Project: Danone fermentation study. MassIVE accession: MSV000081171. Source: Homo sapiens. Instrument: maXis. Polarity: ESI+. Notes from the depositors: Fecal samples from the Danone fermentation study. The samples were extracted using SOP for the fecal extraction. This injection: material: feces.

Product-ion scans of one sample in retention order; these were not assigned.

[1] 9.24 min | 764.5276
Other peaks (≤ 10 %): 81.0313,101.0717,157.1236,226.9504,244.1671,264.1740,302.2035,453.3363,624.7579,679.4584,699.5236,700.4774,737.5009,738.4980,739.9990,745.5302,756.8699,760.5331,761.5352,762.3372,762.3768,762.8742,762.9316 | Main peaks (> 10 %): 762.5150,763.0137,764.5311

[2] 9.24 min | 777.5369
Other peaks (≤ 10 %): 124.0951,162.9956,206.0955,206.1383,215.0280,226.9518,232.9091,264.1883,299.1639,335.2262,337.0951,353.2393,363.9331,376.9523,395.7112,540.9543,545.4133,643.4475,660.4352,707.4935,773.5372,774.1956,774.5367,774.5777,774.7059,775.0526 | Main peaks (> 10 %): 775.5600,777.5369

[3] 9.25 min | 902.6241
Other peaks (≤ 10 %): 115.0748,158.9678,226.9504,273.6953,430.9151,505.3358,561.3593,563.3685,587.5571,588.5554,621.4198,853.5920,873.5985,874.1071,874.6047,891.6405,898.6528,898.9091,899.1152,899.2935,899.5729,899.6277,899.6783,899.9626,900.1470,900.2944,900.6437 | Main peaks (> 10 %): 902.6237

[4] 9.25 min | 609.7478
Other peaks (≤ 10 %): 101.0963,157.1015,157.1184,184.8928,186.1216,244.1697,255.1611,267.1727,331.2137,337.1040,389.2570,409.7722,429.2890,467.8111,503.3197,505.3349,545.4092,563.3813,590.0634,590.4005,602.0834,607.3712,607.4349,607.4816 | Main peaks (> 10 %): 609.7496

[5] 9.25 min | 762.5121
Other peaks (≤ 10 %): 101.0700,158.9642,244.1659,409.2694,446.2307,488.8755,505.3343,525.3561,621.4220,624.7659,643.4539,710.9766,737.5123,739.5121,740.0099,758.5090,759.5464,759.8521,760.5483 | Main peaks (> 10 %): 226.9505,760.0331,762.5168

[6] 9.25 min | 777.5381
Other peaks (≤ 10 %): 90.9733,124.0881,166.9254,177.1174,179.0679,226.9529,232.9064,233.0827,235.1550,273.1684,337.1108,367.1964,443.7939,472.9083,502.3573,690.4562,699.9615,729.5403,755.7165,764.9435,773.5310,773.8423,774.1931,774.3953,774.4836,774.5666 | Main peaks (> 10 %): 775.5703,777.5372

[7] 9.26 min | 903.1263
Other peaks (≤ 10 %): 175.1351,226.9532,389.2424,430.9165,448.3009,505.3372,563.3753,587.5433,621.4214,795.5496,872.5673,873.6047,874.1058,874.6016,899.2827,899.6254,899.6750,900.0693,900.1468,900.6522,901.1500,901.5201 | Main peaks (> 10 %): 901.6179,903.1262

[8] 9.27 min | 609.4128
Other peaks (≤ 10 %): 81.0315,157.1042,215.1475,226.9522,244.1686,305.8758,337.1073,371.2430,389.2499,409.2737,445.2767,447.3039,505.3329,561.3607,563.3742,590.0555,607.4473 | Main peaks (> 10 %): 609.4132

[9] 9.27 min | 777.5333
Other peaks (≤ 10 %): 98.9766,101.0700,151.1155,157.1257,206.1380,215.1450,216.9375,219.1732,226.9498,233.0801,302.2173,313.1980,352.2241,367.2024,393.3125,472.8980,640.4669,646.4360,728.4075,756.5009,773.5513,774.1790,774.5380,775.0496,775.1794,775.5591,776.0261 | Main peaks (> 10 %): 777.5381

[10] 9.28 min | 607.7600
Main peaks (> 10 %): 81.0301,117.0919,175.1289,186.1243,200.9529,233.1776,247.8304,273.1844,305.8717,320.1880,325.2204,331.2082,337.1039,409.2668,447.2904,467.3186,554.3787,604.4117,604.4687,605.4098,605.4709

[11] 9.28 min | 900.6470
Main peaks (> 10 %): 117.0891,175.1329,184.8910,213.1090,226.9502,371.2394,389.2625,445.2688,447.2923,505.3324,563.3716,587.5512,621.4185,622.4185,679.4519,737.5130,738.5143,793.5272,795.5339,841.9308,842.2434,872.5720,892.1452,896.6412,898.6483,898.9556,899.1413,900.6539

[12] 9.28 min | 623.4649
Other peaks (≤ 10 %): 132.0859,142.9354,159.1152,164.9214,212.2347,241.1093,297.1313,309.1568,319.9267,338.9118,340.3693,352.8890,420.8241,586.3909,599.4133,620.9631 | Main peaks (> 10 %): 101.0736,158.9630,206.1113,211.0948,216.9238,284.8119,420.8845,620.3756,620.4543,621.3455,621.4189,623.4587

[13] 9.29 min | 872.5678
Other peaks (≤ 10 %): 87.0432,157.1213,158.9655,163.0024,203.1278,226.9542,239.1605,306.1732,362.9272,430.9082,445.2179,566.8871,620.4287,679.4511,801.3754,820.5541,843.5723,850.0672,850.5792,868.5573,868.6093,869.0648,869.5777,870.1037,870.3329 | Main peaks (> 10 %): 849.5723,870.5872,872.5775

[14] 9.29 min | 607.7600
Main peaks (> 10 %): 81.0310,186.1241,247.8310,267.1821,302.2052,325.2195,389.2478,409.2723,429.2818,438.2839,445.2772,447.2958,505.3289,563.3764,604.4243,605.3980

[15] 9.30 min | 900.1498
Other peaks (≤ 10 %): 158.9632,564.3848,587.5508,622.4445,842.2607 | Main peaks (> 10 %): 115.0744,213.1087,226.9511,389.2460,445.2776,447.2956,505.3340,506.3342,561.3572,563.3753,621.4173,679.4597,680.4629,735.4800,737.5042,738.5034,795.5393,796.5623,853.5803,896.5974,897.6593,898.5947,900.1427

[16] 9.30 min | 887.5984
Other peaks (≤ 10 %): 99.0790,101.0965,157.1166,175.1328,226.9520,244.1618,255.1577,273.1921,293.2006,337.0998,447.2957,505.3332,563.3739,621.4154,679.4570,737.5002,795.5340,841.5847,849.5653,864.6016,865.1017,865.6059,883.6114,883.6701,883.8220,885.6013 | Main peaks (> 10 %): 117.0919,887.6011

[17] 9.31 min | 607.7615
Main peaks (> 10 %): 81.0312,99.0812,117.0900,186.1230,215.1478,244.1650,247.8323,267.1784,273.1858,302.2111,344.8964,387.2379,389.2471,438.2895,447.2936,564.3830,602.4224,604.4152,605.4532

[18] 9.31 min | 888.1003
Other peaks (≤ 10 %): 99.0822,101.0960,117.0905,157.1029,175.1331,186.1234,226.9495,244.1669,273.1870,302.2072,331.2379,360.2477,389.2637,447.2910,505.3240,563.3746,621.4170,677.4436,679.4672,680.4481,737.4969,853.5841,865.1045,885.1312,885.6345 | Main peaks (> 10 %): 864.6037,886.5814,888.1028

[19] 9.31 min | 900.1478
Other peaks (≤ 10 %): 896.6232 | Main peaks (> 10 %): 117.0919,175.1323,213.1102,226.9506,233.1748,331.2103,362.9266,389.2520,447.2909,487.3194,505.3344,506.3387,563.3801,564.3889,621.4180,679.4642,737.5007,738.5078,795.5422,842.5942,853.5838,897.6417,898.6327,900.1497

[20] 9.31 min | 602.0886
Main peaks (> 10 %): 81.0314,99.0822,117.0908,157.1013,158.9642,175.1312,215.1425,226.9520,227.9547,244.1665,247.8291,273.1884,319.1868,331.2271,350.2141,380.2480,409.2678,438.8073,443.3487,447.2936,467.3102,505.3400,563.3689,599.0590,599.4073,599.7316,600.0624,600.4136

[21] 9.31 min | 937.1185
Other peaks (≤ 10 %): 158.9607,226.9526,252.8814,362.9301,365.1472,367.0006,389.2549,456.8470,566.8992,869.6328,901.3680,902.1255,902.3532,902.7556,903.3985,903.4733,904.6289,905.1327,932.6743,933.1237,933.6371,933.7049,934.6795 | Main peaks (> 10 %): 901.6163,902.6240,903.1256,903.6312,904.1280

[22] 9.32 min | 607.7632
Main peaks (> 10 %): 117.0895,157.1019,186.1250,215.1479,244.1670,247.8273,267.1761,305.8695,371.2406,380.2461,389.2516,409.2666,438.2929,447.2939,487.3273,496.8400,505.3352,563.3720,604.4307,605.4413

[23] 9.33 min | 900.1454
Main peaks (> 10 %): 157.1207,158.9662,213.1124,226.9514,329.1929,331.2063,371.2361,387.2364,389.2503,447.2956,503.3172,505.3447,563.3748,619.4075,621.4207,679.4648,680.4774,735.4702,737.5042,738.5125,794.5284,795.5480,853.5854,872.5901,895.2638,897.6210,897.6754,900.1434

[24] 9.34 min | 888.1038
Other peaks (≤ 10 %): 87.0462,99.0798,117.0904,157.1216,175.1332,186.1238,215.1433,233.1743,244.1674,302.2062,389.2502,447.2955,505.3499,563.3723,619.4109,621.4224,679.4657,737.5076,738.5031,851.5679,865.1052,865.6055,885.1359,885.6323,886.1284 | Main peaks (> 10 %): 864.6081,886.6017,888.1081

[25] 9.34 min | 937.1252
Other peaks (≤ 10 %): 158.9650,226.9586,362.9296,498.8982,699.4970,767.4836,872.5734,880.6355,894.1206,901.6168,902.1128,902.5158,902.7628,902.8024,902.8524,903.3697,903.5003,904.0691,918.9545,932.6663,933.6880,934.7360,937.1227 | Main peaks (> 10 %): 902.6302,903.1308,903.6305,904.1346,904.6329

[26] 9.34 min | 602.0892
Main peaks (> 10 %): 81.0304,90.9766,99.0822,117.0910,158.9633,175.1342,186.1237,226.9506,247.8302,267.1767,273.1861,302.2108,380.2508,389.2491,409.2661,438.2890,443.3443,447.2943,467.3102,496.3344,496.8375,525.3541,561.3615,599.0819,599.3970,599.7322,600.0670,600.4106

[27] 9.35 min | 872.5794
Other peaks (≤ 10 %): 87.0451,117.0908,158.9601,203.1246,226.9533,227.9562,229.1473,299.1495,430.9157,487.3193,498.8947,502.3152,566.8923,591.3813,820.5551,821.0555,826.5712,843.5482,849.5755,850.0753,850.5817,851.0775,869.5952,869.6479,870.1036,870.4594 | Main peaks (> 10 %): 870.6038,872.5806

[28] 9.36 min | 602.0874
Other peaks (≤ 10 %): 117.0905,228.8165,267.1801,331.2014,362.9219,380.7487,448.2956,503.3277,600.4636 | Main peaks (> 10 %): 81.0318,158.9679,186.1223,226.9498,244.1682,247.8326,248.1622,273.1865,380.2387,389.2570,409.2649,438.2838,447.2956,467.3160,505.3372,599.3998,599.7348,600.0710,600.4033

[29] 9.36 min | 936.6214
Other peaks (≤ 10 %): 158.9632,226.9519,243.9442,362.9277,365.1511,430.9128,699.5016,767.4855,873.5720,901.6155,901.8010,902.1292,903.0516,903.5440,903.9620,904.5555,904.6295,905.1371,932.1165,932.6519,932.7156,933.6188,933.6844,936.6223 | Main peaks (> 10 %): 902.6274,903.1288,903.6314,904.1256

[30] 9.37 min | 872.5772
Other peaks (≤ 10 %): 87.0450,117.0953,226.9498,258.1673,288.1991,362.9295,430.9154,498.8986,559.5138,566.9024,591.3217,656.4500,705.4601,707.4625,717.4769,820.5447,821.0594,826.5766,827.5705,849.5782,850.0774,850.5839,868.6201,869.6231,870.1027,870.6021,870.8537 | Main peaks (> 10 %): 872.5798

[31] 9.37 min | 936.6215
Other peaks (≤ 10 %): 158.9636,226.9546,337.0481,384.6983,430.8906,699.5023,770.8882,891.1910,893.6144,895.0298,901.6274,902.1290,902.7953,902.9040,902.9664,904.6331,905.1348,932.1375,932.6588,932.7220,933.6520,934.6593,934.7188,936.6340 | Main peaks (> 10 %): 902.6288,903.1288,903.6306,904.1304

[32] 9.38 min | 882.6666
Other peaks (≤ 10 %): 87.0405,115.0763,117.0961,158.9686,226.9546,233.1747,243.9352,262.1948,506.3410,835.5684,841.5871,841.9097,842.2565,843.5729,865.0991,866.1135,878.9109,879.1013,879.5394,879.9548,880.2712,881.0997 | Main peaks (> 10 %): 864.6014,865.6078,879.6122,880.6220,880.9470,882.6675

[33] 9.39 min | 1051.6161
Other peaks (≤ 10 %): 175.1359,216.9182,379.8307,651.2739,653.3502,697.4767,791.3620,847.3058,865.4237,866.4303,881.5081,882.4967,894.4883,921.4952,968.4825,994.5248,995.5236,995.5683,996.5442,1017.6721,1019.2713,1047.6985,1047.7733,1048.6904 | Main peaks (> 10 %): 882.6632,883.6620,1049.5941,1051.6162

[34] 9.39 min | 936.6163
Other peaks (≤ 10 %): 184.8891,255.1491,362.9232,388.8598,430.9204,447.2980,456.8430,599.4573,797.3911,855.6227,900.7542,901.6115,902.0958,902.1308,903.5428,904.6407,922.8409,932.1516,933.1695,933.6444,934.4321,936.6072 | Main peaks (> 10 %): 226.9520,902.6273,903.1274,903.6283,904.1335,932.6598

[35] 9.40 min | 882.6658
Other peaks (≤ 10 %): 99.0875,255.1514,316.7148,337.1015,362.9189,516.3118,603.7849,621.4261,702.5954,703.6104,844.5645,848.5629,864.6069,865.0975,865.6019,871.5665,876.1702,878.6218,878.8112,879.6168,879.9152,880.1132,880.2703,880.9579,881.0930,881.1557 | Main peaks (> 10 %): 880.6127,882.6646

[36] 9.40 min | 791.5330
Other peaks (≤ 10 %): 184.8900,216.9206,226.9530,252.8802,362.9254,406.7516,409.7915,463.1333,556.7569,573.8740,689.4398,717.6075,747.4798,764.5297,764.7773,765.1800,766.5298,768.5278,769.5211,787.5430,787.6324,788.5461,788.5844 | Main peaks (> 10 %): 764.8615,765.5322,789.0673,789.5618,791.5331

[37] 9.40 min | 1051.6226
Other peaks (≤ 10 %): 190.9489,365.1886,447.8982,559.3539,579.2717,609.4373,647.3898,697.4667,751.3704,791.3476,804.8177,837.4271,865.4456,882.6708,883.6815,884.6490,918.9329,922.4714,987.0794,995.5868,996.5331,996.5829,1048.7231 | Main peaks (> 10 %): 226.9513,921.4883,1048.1884,1049.6060,1051.6174

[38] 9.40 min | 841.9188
Other peaks (≤ 10 %): 90.9763,158.9613,216.9274,226.9518,278.2442,362.9350,505.3341,557.3213,662.5991,675.4962,677.5154,680.6196,681.6262,682.6182,783.5422,806.5447,807.0633,807.5719,820.5603,821.0552,833.0323,837.5610,838.6105,839.5469,839.5800,839.9500,840.2716 | Main peaks (> 10 %): 841.9158

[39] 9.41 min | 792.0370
Other peaks (≤ 10 %): 87.0437,157.1180,216.9216,219.0637,313.1948,316.8809,365.1392,517.3016,609.7524,735.8289,747.4898,749.5063,757.5351,763.0670,764.8655,765.1981,769.5420,786.6776,788.5530,788.6035,788.8843,789.0573,790.0627 | Main peaks (> 10 %): 226.9518,768.5198,769.0324,789.5649,792.0393

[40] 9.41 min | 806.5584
Other peaks (≤ 10 %): 117.0878,157.1170,228.9574,234.9093,352.8701,362.9156,675.5051,727.4361,729.8200,764.8573,782.8581,783.1971,783.3638,783.5331,783.8601,785.5089,793.0547,796.2145,802.5239,802.6161,802.6760,802.8847,803.0307,803.5261,803.6273,804.5800 | Main peaks (> 10 %): 226.9564,806.5581

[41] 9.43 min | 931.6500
Other peaks (≤ 10 %): 158.9619,186.1336,226.9541,313.1987,342.2244,343.2256,365.1379,389.2516,524.8287,631.4102,679.4670,795.5490,901.6014,902.1141,903.6431,904.1422,927.1046,927.6090,927.7037,928.6411,928.6848,929.1677,929.5528,929.6706,929.7233 | Main peaks (> 10 %): 902.6217,903.1314,931.6498

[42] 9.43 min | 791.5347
Other peaks (≤ 10 %): 215.1653,226.9529,420.8779,445.2311,447.9076,489.7687,660.4408,689.4575,739.5179,740.0195,747.4965,764.5350,765.1918,768.5381,769.0402,769.5254,769.5640,787.5496,788.0258,788.5421,788.5901,788.8635,789.0620,789.5003,789.9294 | Main peaks (> 10 %): 764.8635,789.5649,791.5395

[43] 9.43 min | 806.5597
Other peaks (≤ 10 %): 150.1344,158.9673,215.1643,264.9352,275.1109,285.8199,362.9297,394.8715,420.8892,430.9150,576.4164,659.4402,763.8538,764.1829,780.4896,783.2128,783.5412,798.6049,802.5308,802.6165,803.2206,803.6912,803.9518,804.4501,804.6005 | Main peaks (> 10 %): 226.9537,803.5534,806.5615

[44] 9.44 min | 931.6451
Other peaks (≤ 10 %): 117.0959,158.9623,216.9236,226.9528,362.9231,365.1462,386.9962,389.2473,390.2627,506.3367,587.5435,646.3977,680.4599,795.5487,901.6048,902.1053,902.6219,903.1227,903.6197,927.6567,927.8962,928.6476,928.6785,928.8127,929.1671,929.3909,929.6555 | Main peaks (> 10 %): 931.6483

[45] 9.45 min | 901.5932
Other peaks (≤ 10 %): 87.0442,158.9608,226.9529,331.2074,362.9166,430.9159,563.3743,566.8840,589.4423,621.4222,628.0825,679.4622,699.4947,841.5944,841.9065,842.2682,850.0894,873.5901,878.5833,879.1024,879.5978,880.5985,897.6565,899.1156,899.2748,899.6099,899.9547 | Main peaks (> 10 %): 901.5973

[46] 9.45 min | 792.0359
Other peaks (≤ 10 %): 157.1237,233.1674,264.1794,420.8828,488.8670,489.9159,720.6563,739.4467,739.5120,740.5286,747.4755,756.4812,756.9947,762.5093,765.2193,765.5220,765.8747,768.5432,769.5298,788.5646,788.8696,789.0487,789.3471,790.0609 | Main peaks (> 10 %): 226.9532,769.0323,789.5551,792.0349

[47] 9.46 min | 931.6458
Other peaks (≤ 10 %): 158.9630,226.9517,271.1536,335.1750,362.9227,365.1302,389.2530,430.9121,445.2779,447.3039,590.4508,621.4268,853.5810,879.0851,901.6016,902.1101,902.6164,903.1191,903.6494,912.6389,927.6232,927.7066,928.1615,928.6337,929.1664,929.3831,929.6678 | Main peaks (> 10 %): 931.6446

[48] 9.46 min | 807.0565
Other peaks (≤ 10 %): 157.1249,158.9648,208.8953,216.9220,226.9482,307.1098,337.1050,362.9277,482.5571,493.3854,494.3840,573.8289,629.7970,638.4995,638.8716,782.8522,783.1902,783.8684,784.1137,786.0461,803.2153,803.5314,803.5997,804.5875,805.3944 | Main peaks (> 10 %): 783.5298,805.5289,807.0565

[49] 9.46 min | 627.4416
Main peaks (> 10 %): 157.1173,226.9512,272.1756,273.1716,325.2196,409.2677,445.2666,488.7708,495.3368,504.3279,505.3297,609.4097,621.4140,624.6117,624.7427,625.4332,625.4830,625.8974

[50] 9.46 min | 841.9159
Other peaks (≤ 10 %): 87.0438,198.1251,226.9499,243.2077,362.9283,371.2370,467.3112,495.3283,525.3516,566.8872,621.4115,662.6071,680.6173,783.1915,795.5562,806.5600,807.0536,820.5519,821.0486,821.5613,822.9041,838.0727,838.6088,839.2667,839.5674,839.9241,840.2623 | Main peaks (> 10 %): 841.9164

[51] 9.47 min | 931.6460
Other peaks (≤ 10 %): 99.0801,117.0910,184.8903,215.1417,226.9502,273.1876,445.2730,447.2953,563.3780,587.5524,621.4131,677.4417,679.4601,680.4598,737.4884,796.5530,835.5656,851.5777,901.5957,902.1021,902.6184,903.1245,921.1534,928.1806,928.6647,929.1677,929.6688 | Main peaks (> 10 %): 931.6459
